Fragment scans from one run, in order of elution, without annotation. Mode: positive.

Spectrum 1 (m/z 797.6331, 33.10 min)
+++ [25-100%]: 515.3722,625.5192,516.3764
++ [5-25%]: 284.0667,389.8923,645.1292,626.5245,448.0066,603.5377,257.0563

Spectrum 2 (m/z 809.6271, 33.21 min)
+++ [25-100%]: 527.3715,625.5179,528.3759
++ [5-25%]: 284.0664,626.5224,645.1202,389.8808,603.5370,472.7114,448.0007

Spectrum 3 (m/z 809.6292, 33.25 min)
+++ [25-100%]: 527.3716,625.5192,528.3753
++ [5-25%]: 626.5197,284.0664,389.8682,603.5375,645.0908,257.0578,472.7188

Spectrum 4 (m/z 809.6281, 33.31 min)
+++ [25-100%]: 527.3718,625.5190,528.3754
++ [5-25%]: 284.0666,389.8515,626.5200,645.0853,603.5386,472.6960,335.2076

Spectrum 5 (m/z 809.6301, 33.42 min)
+++ [25-100%]: 527.3716,625.5173,528.3757
++ [5-25%]: 626.5196,284.0662,603.5352,645.0841,447.9725,418.7565,389.8370

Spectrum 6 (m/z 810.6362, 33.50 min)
+++ [25-100%]: 527.3718,625.5181,528.3750
++ [5-25%]: 284.0657,603.5356,626.5201,645.0757,389.8409,447.9676,257.0554

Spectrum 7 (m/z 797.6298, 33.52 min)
+++ [25-100%]: 515.3718,625.5179,516.3760
++ [5-25%]: 284.0668,389.8661,626.5211,447.9778,329.1275,645.0829,251.9871

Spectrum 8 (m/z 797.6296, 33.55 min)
+++ [25-100%]: 515.3718,625.5193
++ [5-25%]: 516.3755,284.0663,626.5222,389.8389,447.9871,472.6806,645.0994,603.5355

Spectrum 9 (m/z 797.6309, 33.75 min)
+++ [25-100%]: 515.3717,516.3759,625.5170
++ [5-25%]: 284.0668,389.8823,256.9904,645.1011,626.5228,329.1316,447.9862

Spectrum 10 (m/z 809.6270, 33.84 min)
+++ [25-100%]: 527.3715,625.5182,528.3752
++ [5-25%]: 284.0668,626.5184,645.1083,389.8528,447.9910,418.7307,329.1389

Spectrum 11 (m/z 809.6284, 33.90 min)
+++ [25-100%]: 527.3718,625.5179
++ [5-25%]: 528.3763,284.0677,645.1204,626.5229,603.5360,448.0042,389.8892,604.5354

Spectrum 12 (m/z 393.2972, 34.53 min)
+++ [25-100%]: 281.1718,149.0232
++ [5-25%]: 284.0656,150.0268,389.8301,202.1669,257.0397,282.1758,329.0651,202.1164

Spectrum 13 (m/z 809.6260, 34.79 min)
+++ [25-100%]: 527.3699,625.5168,528.3730
++ [5-25%]: 284.0663,626.5184,389.8595,645.0610,257.0279,447.9578,472.6719

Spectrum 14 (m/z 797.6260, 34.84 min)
+++ [25-100%]: 515.3701,625.5140
++ [5-25%]: 516.3734,284.0659,645.0714,389.8351,447.9643,257.0872,472.7029,251.9823

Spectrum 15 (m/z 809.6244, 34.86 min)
+++ [25-100%]: 527.3698,625.5155,528.3734
++ [5-25%]: 284.0663,645.0794,389.8680,256.9761,472.6907,626.5157,389.8904

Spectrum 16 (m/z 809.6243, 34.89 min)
+++ [25-100%]: 527.3699,625.5161,528.3744
++ [5-25%]: 284.0662,626.5212,645.0805,389.8617,447.9717,603.5353,257.0049

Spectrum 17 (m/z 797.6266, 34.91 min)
+++ [25-100%]: 515.3704,625.5164,516.3749
++ [5-25%]: 284.0653,389.8659,447.9785,645.0857,626.5221,603.5311,329.1235

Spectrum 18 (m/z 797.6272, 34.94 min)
+++ [25-100%]: 515.3705,625.5151
++ [5-25%]: 516.3751,284.0661,389.8725,645.0838,447.9750,389.8969,626.5186,389.8491

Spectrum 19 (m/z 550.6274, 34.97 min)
+++ [25-100%]: 298.3470,284.0654
++ [5-25%]: 299.3497,389.8716,199.0983,202.1695,447.9727,472.6817,329.1267,389.8121

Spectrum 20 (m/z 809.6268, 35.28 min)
+++ [25-100%]: 527.3707,625.5167,528.3741
++ [5-25%]: 284.0669,626.5215,645.0923,389.8716,603.5356,788.7983,447.9833

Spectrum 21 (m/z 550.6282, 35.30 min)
+++ [25-100%]: 298.3472
++ [5-25%]: 299.3506,284.0666,389.8703,447.9912
+ [0-5%]: 202.1709,329.1378,199.1076,256.9412,257.0699

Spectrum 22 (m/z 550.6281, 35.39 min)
+++ [25-100%]: 298.3473
++ [5-25%]: 299.3507,284.0661,389.8703,472.7006,447.9767
+ [0-5%]: 256.9276,202.1718,418.7240,537.8229

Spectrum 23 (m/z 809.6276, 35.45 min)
+++ [25-100%]: 527.3711,528.3742
++ [5-25%]: 625.5156,284.0662,626.5199,645.0753,389.8972,447.9693,257.0985,472.7250

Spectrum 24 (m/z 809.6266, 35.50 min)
+++ [25-100%]: 527.3709,528.3740,625.5170
++ [5-25%]: 284.0663,626.5223,645.0834,389.8544,603.5327,447.9730,329.1248

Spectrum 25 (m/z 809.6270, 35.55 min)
+++ [25-100%]: 527.3710,625.5172
++ [5-25%]: 528.3744,284.0662,389.8662,645.0247,626.5222,329.0963,257.0204,603.5364

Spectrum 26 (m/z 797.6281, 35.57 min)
+++ [25-100%]: 515.3715,625.5168,516.3763
++ [5-25%]: 284.0668,389.8961,645.0479,541.3864,537.8596,257.0530,329.1085

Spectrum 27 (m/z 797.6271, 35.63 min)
+++ [25-100%]: 515.3711,625.5167,516.3747
++ [5-25%]: 284.0671,645.0013,389.8603,447.9170,257.0847,329.0807,626.5219

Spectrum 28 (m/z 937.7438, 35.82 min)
+++ [25-100%]: 639.4964,653.4760,655.4907,640.4993,654.4785,657.5066,641.5114
++ [5-25%]: 656.4945,284.0661,319.2253

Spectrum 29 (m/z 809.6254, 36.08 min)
+++ [25-100%]: 527.3712,528.3753,625.5165
++ [5-25%]: 284.0670,389.8238,644.9497,626.5197,447.8823,603.5318,251.9338

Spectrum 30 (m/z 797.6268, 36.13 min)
+++ [25-100%]: 515.3718,625.5164
++ [5-25%]: 516.3749,284.0670,626.5217,603.5356,389.8244,644.9656,389.8708,447.8925

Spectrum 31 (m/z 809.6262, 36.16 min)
+++ [25-100%]: 527.3716,625.5166,528.3757
++ [5-25%]: 284.0667,626.5157,389.8568,644.9925,256.9891,447.9116,329.0811

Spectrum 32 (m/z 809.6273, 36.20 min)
+++ [25-100%]: 527.3716,625.5193,528.3747
++ [5-25%]: 284.0668,626.5206,645.0132,447.9211,257.0101,389.8501,329.0857

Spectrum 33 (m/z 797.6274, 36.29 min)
+++ [25-100%]: 515.3719,625.5180
++ [5-25%]: 516.3743,284.0665,626.5204,389.8589,645.0427,257.0374,447.9497,418.7144

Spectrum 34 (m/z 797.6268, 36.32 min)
+++ [25-100%]: 515.3719,625.5178
++ [5-25%]: 516.3755,284.0663,626.5219,389.8437,645.0504,447.9541,493.3890,335.2230

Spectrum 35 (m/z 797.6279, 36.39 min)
+++ [25-100%]: 515.3716,625.5178,516.3751
++ [5-25%]: 626.5204,284.0665,389.8526,645.0932,257.0263,447.9824,603.5372

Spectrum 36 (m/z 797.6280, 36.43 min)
+++ [25-100%]: 515.3719,625.5165,516.3757
++ [5-25%]: 284.0663,626.5178,389.8423,603.5345,447.9898,645.1021,472.7514

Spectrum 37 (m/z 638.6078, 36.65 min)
+++ [25-100%]: 311.2953,283.2640
++ [5-25%]: 312.2984,284.0659,284.2678,389.8632,447.8504,257.0780,257.0412,202.1833

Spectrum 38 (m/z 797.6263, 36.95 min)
+++ [25-100%]: 515.3719,625.5175
++ [5-25%]: 516.3751,284.0670,626.5208,645.0201,389.8958,447.9350,257.0503,603.5335

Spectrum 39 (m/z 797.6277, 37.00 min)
+++ [25-100%]: 515.3722,625.5182
++ [5-25%]: 516.3746,284.0664,645.0390,626.5242,389.8853,603.5383,472.7221,329.1011

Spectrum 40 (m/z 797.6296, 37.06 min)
+++ [25-100%]: 515.3719,625.5173,516.3751
++ [5-25%]: 284.0667,389.8509,645.0877,603.5350,447.9757,626.5232,617.4272

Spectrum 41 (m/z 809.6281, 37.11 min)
+++ [25-100%]: 527.3716,625.5173,528.3749,284.0670
++ [5-25%]: 645.1038,447.9908,389.8635,389.8853,626.5191,603.5364

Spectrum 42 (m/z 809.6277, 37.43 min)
+++ [25-100%]: 527.3716,625.5190,528.3755
++ [5-25%]: 284.0666,626.5206,645.0881,389.8647,447.9785,472.7375,603.5388

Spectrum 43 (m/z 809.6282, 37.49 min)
+++ [25-100%]: 527.3719,625.5184,528.3763
++ [5-25%]: 284.0667,626.5182,645.1050,389.8343,447.9906,472.7234,418.7422

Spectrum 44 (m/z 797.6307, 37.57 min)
+++ [25-100%]: 515.3719,625.5178
++ [5-25%]: 516.3749,626.5219,284.0672,389.8887,603.5371
+ [0-5%]: 257.0871,645.0912,541.3929

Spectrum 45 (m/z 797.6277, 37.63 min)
+++ [25-100%]: 515.3719,625.5178
++ [5-25%]: 516.3753,626.5237,284.0668,645.0334,389.8208,603.5355,389.8488,447.9372

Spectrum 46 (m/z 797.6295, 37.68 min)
+++ [25-100%]: 515.3719,625.5178
++ [5-25%]: 516.3751,626.5235,284.0668,389.8479,603.5351,645.0377,493.3900,472.6896

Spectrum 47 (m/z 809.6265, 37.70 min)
+++ [25-100%]: 527.3715
++ [5-25%]: 625.5184,528.3754,284.0668,645.0513,626.5183,389.8484,447.9485,603.5388,472.6641

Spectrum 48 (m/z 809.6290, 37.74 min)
+++ [25-100%]: 527.3718,528.3759,625.5164
++ [5-25%]: 284.0664,645.0557,389.8508,626.5236,447.9544,418.7092,472.6872

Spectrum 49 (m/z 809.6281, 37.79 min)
+++ [25-100%]: 527.3720,625.5169
++ [5-25%]: 284.0665,528.3732,389.8755,644.9990,626.5234,329.0784,447.9141,257.1407

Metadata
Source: Pseudonocardia
Preparation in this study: Bacterial isolates cultured, extracted, and analysed by LC-MS on a Thermo Exactive mass spectrometer with Dionex UltiMate 3000 U-HPLC.
Sample: strain: KRD184
Study: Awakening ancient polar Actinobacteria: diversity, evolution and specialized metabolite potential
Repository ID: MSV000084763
